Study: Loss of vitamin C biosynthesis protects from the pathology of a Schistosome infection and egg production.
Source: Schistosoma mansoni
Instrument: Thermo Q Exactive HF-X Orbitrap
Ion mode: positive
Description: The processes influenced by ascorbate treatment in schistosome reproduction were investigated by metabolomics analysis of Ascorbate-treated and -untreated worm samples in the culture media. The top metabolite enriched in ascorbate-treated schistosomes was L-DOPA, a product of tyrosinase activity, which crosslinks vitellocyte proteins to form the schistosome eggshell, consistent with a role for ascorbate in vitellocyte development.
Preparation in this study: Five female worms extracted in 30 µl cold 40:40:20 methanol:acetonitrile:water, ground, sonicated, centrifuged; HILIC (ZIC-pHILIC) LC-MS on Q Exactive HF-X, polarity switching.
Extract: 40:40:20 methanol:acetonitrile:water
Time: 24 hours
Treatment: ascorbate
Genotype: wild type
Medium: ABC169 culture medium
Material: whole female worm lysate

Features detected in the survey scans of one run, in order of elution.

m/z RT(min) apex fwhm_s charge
240.268 2.50 1.8e5 19 -
81.988 2.50 1.5e5 9 -
774.597 2.52 3.1e5 14 -
108.057 2.52 1.7e5 6 -
127.123 2.54 2.5e6 10 -
230.182 2.54 4.1e5 10 -
790.622 2.54 2.8e5 23 -
414.320 2.54 2.2e5 14 -
179.081 2.54 1.7e5 8 -
375.357 2.56 7.2e5 11 -
123.030 2.56 4.0e5 20 -
724.525 2.56 4.0e5 19 -
487.518 2.56 3.8e5 8 -
191.102 2.56 3.4e5 17 -
223.032 2.56 3.3e5 11 -
326.843 2.56 3.1e5 19 -
797.587 2.56 2.7e5 24 -
590.424 2.56 1.7e5 17 -
772.585 2.56 1.7e5 6 -
347.326 2.57 2.4e6 12 -
230.242 2.57 9.6e5 11 -
703.572 2.57 7.5e5 14 -
746.604 2.57 6.7e5 47 -
354.284 2.57 3.8e5 22 -
458.346 2.57 2.9e5 18 -
789.617 2.59 8.1e5 26 -
757.620 2.59 4.0e5 17 -
302.295 2.59 2.3e5 10 -
747.571 2.59 1.6e5 16 -
783.635 2.61 6.8e5 11 -
734.567 2.61 6.2e5 17 1
755.603 2.61 6.0e5 16 -
324.325 2.61 4.7e5 9 -
701.557 2.63 2.8e6 12 1
608.463 2.63 1.1e6 10 1
459.487 2.63 7.3e5 10 -
729.588 2.63 6.9e5 14 1
781.620 2.63 4.4e5 15 -
120.065 2.65 2.1e6 6 -
200.200 2.65 1.4e6 22 -
252.268 2.65 1.3e6 10 -
160.042 2.65 1.1e6 9 -
212.237 2.65 1.1e6 9 -
606.448 2.65 1.1e6 10 -
675.541 2.65 9.7e5 11 1
286.273 2.65 8.3e5 9 -
427.388 2.65 7.9e5 11 -
176.070 2.65 7.4e5 8 -
600.400 2.65 6.0e5 6 -
250.252 2.65 5.7e5 7 -
604.432 2.65 4.6e5 6 -
103.956 2.65 3.0e5 12 -
244.227 2.67 1.0e6 6 -
206.138 2.67 9.7e5 7 -
285.289 2.67 8.8e5 5 -
428.372 2.67 8.7e5 6 -
225.402 2.67 8.3e5 5 -
264.268 2.67 6.7e5 9 -
227.175 2.67 6.2e5 11 -
205.118 2.67 4.9e5 10 -
102.055 2.67 4.3e5 17 -
838.628 2.69 2.3e6 5 1
576.400 2.69 2.3e6 7 -
506.359 2.69 2.2e6 6 1
641.448 2.69 2.1e6 6 1
274.274 2.69 2.0e6 5 -
436.354 2.69 1.9e6 6 -
434.338 2.69 1.7e6 5 -
254.247 2.69 1.6e6 6 -
538.385 2.69 1.6e6 7 -
488.404 2.69 1.6e6 6 -
335.105 2.69 1.3e6 6 -
562.325 2.69 1.2e6 6 -
330.336 2.69 1.2e6 6 -
536.370 2.69 1.2e6 5 -
494.359 2.69 1.1e6 6 -
423.429 2.69 1.0e6 12 -
97.039 2.69 9.9e5 6 -
721.584 2.69 9.8e5 8 1
580.432 2.69 9.5e5 10 -
538.421 2.69 8.0e5 6 -
639.433 2.69 6.4e5 5 -
524.148 2.69 6.4e5 5 -
673.525 2.69 5.8e5 10 -
280.128 2.69 5.6e5 8 -
310.139 2.69 5.5e5 6 -
426.356 2.69 5.0e5 6 -
77.809 2.69 4.5e5 10 -
98.984 2.69 4.4e5 8 -
574.385 2.69 4.3e5 8 -
89.506 2.69 4.0e5 9 -
330.190 2.69 3.9e5 15 -
77.821 2.69 3.4e5 16 -
146.117 2.69 3.0e5 8 -
118.084 2.71 2.8e6 5 -
149.074 2.71 2.6e6 5 -
246.242 2.71 2.5e6 5 -
104.107 2.71 2.4e6 7 -
360.362 2.71 2.3e6 5 -
534.294 2.71 2.3e6 6 -
